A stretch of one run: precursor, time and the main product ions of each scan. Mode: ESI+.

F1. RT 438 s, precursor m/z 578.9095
89.060|46, 133.087|76, 177.111|48, 317.703|44, 479.393|57, 480.399|48, 496.421|41, 497.416|72, 501.375|100, 578.903|48

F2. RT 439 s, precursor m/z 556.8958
89.064|74, 133.084|65, 177.113|100, 188.107|58, 221.136|43, 371.771|36, 387.245|36, 428.795|36, 523.838|54, 554.864|40

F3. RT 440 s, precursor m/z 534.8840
133.087|100, 146.089|42, 177.110|48, 241.258|39, 265.167|39, 435.457|38, 502.311|56, 504.331|42, 533.239|38, 534.889|46

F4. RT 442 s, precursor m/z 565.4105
117.092|90, 133.087|100, 142.104|69, 175.101|56, 253.149|55, 254.146|54, 349.765|57, 529.225|60, 556.897|63, 565.413|78

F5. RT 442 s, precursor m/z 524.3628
89.059|57, 102.066|54, 133.085|100, 177.111|50, 199.124|54, 308.227|42, 512.875|66, 513.373|49, 516.337|43, 522.391|51

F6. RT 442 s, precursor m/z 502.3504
89.062|56, 124.080|45, 133.086|100, 155.102|32, 177.111|66, 221.139|46, 265.162|30, 490.864|29, 491.353|51, 491.866|31

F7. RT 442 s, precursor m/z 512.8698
115.077|68, 133.086|77, 146.093|58, 155.103|68, 177.107|100, 199.129|59, 284.165|67, 297.745|56, 468.849|65, 479.807|60

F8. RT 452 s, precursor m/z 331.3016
85.102|31, 89.041|27, 105.036|33, 118.967|30, 149.056|100, 164.117|28, 216.930|37, 251.274|28, 297.316|28, 331.304|48

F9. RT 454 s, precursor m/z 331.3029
113.082|36, 149.058|100, 218.873|28, 219.135|33, 262.914|23, 297.316|40, 310.778|24, 313.298|58, 329.225|35, 331.298|92

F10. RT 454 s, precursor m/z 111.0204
92.948|91, 93.043|70, 98.960|65, 106.096|23, 109.041|100

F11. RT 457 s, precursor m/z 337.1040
184.888|44, 195.060|42, 264.822|40, 289.921|45, 318.877|33, 318.905|50, 319.132|16, 319.306|20, 335.200|30, 337.103|100

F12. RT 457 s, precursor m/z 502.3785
133.089|18, 139.071|20, 155.174|18, 184.888|17, 195.120|16, 374.043|23, 405.360|32, 406.362|19, 500.368|21, 502.375|100

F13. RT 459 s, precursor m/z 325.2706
184.866|9, 216.922|14, 249.977|7, 259.124|7, 266.261|10, 283.138|9, 289.258|13, 307.207|11, 321.812|7, 325.269|100

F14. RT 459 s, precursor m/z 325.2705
117.091|13, 134.014|11, 135.077|11, 142.954|12, 173.154|10, 190.901|13, 290.758|16, 291.188|13, 309.287|11, 325.268|100

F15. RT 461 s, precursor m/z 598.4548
102.067|50, 133.086|100, 133.104|52, 145.123|51, 215.023|46, 300.230|52, 371.234|45, 379.704|46, 411.334|57, 598.452|73

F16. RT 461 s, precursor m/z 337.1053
118.970|15, 203.053|22, 244.843|5, 268.158|19, 320.298|25, 335.178|43, 335.277|23, 337.104|100

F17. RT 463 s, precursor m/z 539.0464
85.100|100, 89.060|91, 133.086|74, 155.095|86, 188.110|55, 199.118|54, 221.135|64, 232.135|65, 328.224|58, 382.273|57

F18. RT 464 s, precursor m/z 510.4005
199.129|21, 256.959|24, 263.169|33, 270.838|23, 415.274|26, 417.956|21, 465.388|32, 466.375|21, 493.410|31, 510.396|100

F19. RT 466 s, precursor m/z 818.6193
117.093|62, 133.088|42, 141.165|36, 177.110|38, 184.889|34, 436.868|35, 456.254|47, 749.409|41, 775.347|33, 818.628|100

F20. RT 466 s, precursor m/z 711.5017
89.061|18, 115.077|19, 133.085|31, 177.110|42, 239.147|17, 295.689|20, 298.998|19, 574.057|17, 702.988|42, 711.506|100

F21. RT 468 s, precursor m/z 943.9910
200.951|43, 262.221|42, 361.161|41, 388.823|46, 440.966|45, 616.074|38, 751.509|46, 776.858|40, 895.058|41, 943.984|100

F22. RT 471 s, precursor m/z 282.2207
83.086|23, 212.132|18, 249.067|28, 282.222|100

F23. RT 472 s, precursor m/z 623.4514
89.060|37, 133.088|31, 177.112|59, 232.129|36, 508.545|25, 614.938|59, 615.436|29, 615.957|48, 617.413|29, 623.451|100

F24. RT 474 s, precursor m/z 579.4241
89.059|42, 133.085|90, 177.111|38, 267.123|26, 301.208|44, 313.310|30, 459.287|45, 570.913|69, 571.412|38, 579.424|100

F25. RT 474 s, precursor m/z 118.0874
91.052|27, 118.087|100

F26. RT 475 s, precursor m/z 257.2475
89.058|50, 90.063|39, 97.061|36, 97.102|29, 103.072|29, 121.104|34, 133.098|32, 182.163|35, 233.904|31, 257.244|100

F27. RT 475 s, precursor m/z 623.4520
89.060|37, 122.066|34, 327.133|34, 491.129|35, 585.050|35, 614.947|58, 615.441|35, 618.431|43, 621.405|36, 623.446|100

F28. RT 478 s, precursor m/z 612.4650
97.102|40, 116.895|41, 136.070|35, 139.148|34, 161.066|31, 177.143|36, 221.132|34, 561.175|33, 595.454|31, 612.471|100

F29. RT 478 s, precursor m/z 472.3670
107.968|10, 133.088|10, 245.967|10, 313.321|12, 332.947|9, 375.343|16, 376.361|10, 412.225|10, 470.352|10, 472.370|100

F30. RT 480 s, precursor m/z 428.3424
101.073|23, 137.099|30, 153.118|25, 226.949|31, 367.429|19, 383.358|19, 412.496|24, 426.235|20, 426.326|34, 428.342|100

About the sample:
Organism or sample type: Homo sapiens
Mass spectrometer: maXis
Study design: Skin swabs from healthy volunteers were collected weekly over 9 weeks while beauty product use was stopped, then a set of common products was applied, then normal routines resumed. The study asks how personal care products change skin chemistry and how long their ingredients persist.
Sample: material: skin swab, Armpit; method: C18 positive ESI, maXis Q-TOF; time: week 9; clinical group: healthy; treatment: personal products resumed
Title: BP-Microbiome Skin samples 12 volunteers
